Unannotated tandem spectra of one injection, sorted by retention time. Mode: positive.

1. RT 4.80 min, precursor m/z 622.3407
1) 510.1877=100%
2) 566.2500=75%
3) 509.1838=33%
4) 454.1251=25%
5) 223.0514=17%
6) 453.1211=15%
7) 279.1140=14%
8) 336.1798=14%
9) 565.2459=11%
10) 280.1175=11%

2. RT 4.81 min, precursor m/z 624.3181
1) 624.3152=100%
2) 510.1852=35%
3) 622.3079=34%
4) 512.1909=16%
5) 454.1240=16%
6) 568.2520=14%
7) 223.0505=14%
8) 509.1822=10%
9) 511.1864=10%
10) 453.1193=9%

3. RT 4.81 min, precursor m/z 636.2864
1) 624.3148=100%
2) 512.1884=17%
3) 511.1916=16%
4) 568.2535=13%
5) 619.2894=8%
6) 510.1866=7%
7) 567.2449=7%
8) 456.1323=5%
9) 455.1277=5%
10) 279.1140=5%

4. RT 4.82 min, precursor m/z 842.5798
1) 842.5850=100%
2) 661.5237=25%
3) 184.0722=24%
4) 824.5757=7%
5) 661.2635=3%
6) 742.4940=2%
7) 702.4662=1%
8) 806.5730=1%
9) 672.4567=1%
10) 674.4332=1%

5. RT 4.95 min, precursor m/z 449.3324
1) 59.0623=100%
2) 449.3361=82%
3) 338.3402=54%
4) 350.3454=2%

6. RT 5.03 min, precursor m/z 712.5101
1) 687.5411=100%
2) 712.5114=86%
3) 184.0729=26%
4) 88.1127=8%
5) 645.3215=5%
6) 687.4772=4%
7) 687.3604=3%
8) 695.3770=2%
9) 687.3093=2%
10) 687.3245=2%

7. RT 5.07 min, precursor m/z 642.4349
1) 621.3059=100%
2) 625.4042=49%
3) 642.4341=32%
4) 509.1841=26%
5) 565.2468=19%
6) 453.1186=9%
7) 589.4772=6%
8) 625.3110=6%
9) 601.4391=6%
10) 561.3454=5%

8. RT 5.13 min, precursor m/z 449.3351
1) 59.0626=100%
2) 449.3345=54%
3) 445.3706=33%
4) 289.2880=5%
5) 427.3642=5%
6) 445.2694=4%
7) 279.0922=3%
8) 350.3354=2%

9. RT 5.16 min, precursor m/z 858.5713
1) 858.5675=100%
2) 822.5529=34%
3) 822.4949=23%
4) 697.5258=11%
5) 638.4463=8%
6) 763.4769=5%
7) 514.4543=5%
8) 639.4908=4%
9) 800.5746=4%
10) 59.0634=4%

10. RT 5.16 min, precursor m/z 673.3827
1) 184.0751=100%
2) 656.0926=68%
3) 673.3745=60%
4) 416.0600=7%
5) 223.0609=5%

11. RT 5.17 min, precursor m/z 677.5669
1) 184.0735=100%
2) 185.0764=31%
3) 186.0772=13%
4) 659.5344=3%

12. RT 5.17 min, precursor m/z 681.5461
1) 681.5480=100%
2) 677.5461=88%
3) 184.0733=30%
4) 622.4749=26%
5) 498.4846=17%
6) 185.0768=11%
7) 621.3056=8%
8) 186.0784=4%
9) 565.2464=2%
10) 617.1768=2%

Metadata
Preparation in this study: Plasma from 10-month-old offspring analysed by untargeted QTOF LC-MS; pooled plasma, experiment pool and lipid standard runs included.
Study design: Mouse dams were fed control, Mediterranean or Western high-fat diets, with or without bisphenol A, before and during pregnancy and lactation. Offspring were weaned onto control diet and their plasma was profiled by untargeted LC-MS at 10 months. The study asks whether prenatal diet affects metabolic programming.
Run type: pooled QC
Study: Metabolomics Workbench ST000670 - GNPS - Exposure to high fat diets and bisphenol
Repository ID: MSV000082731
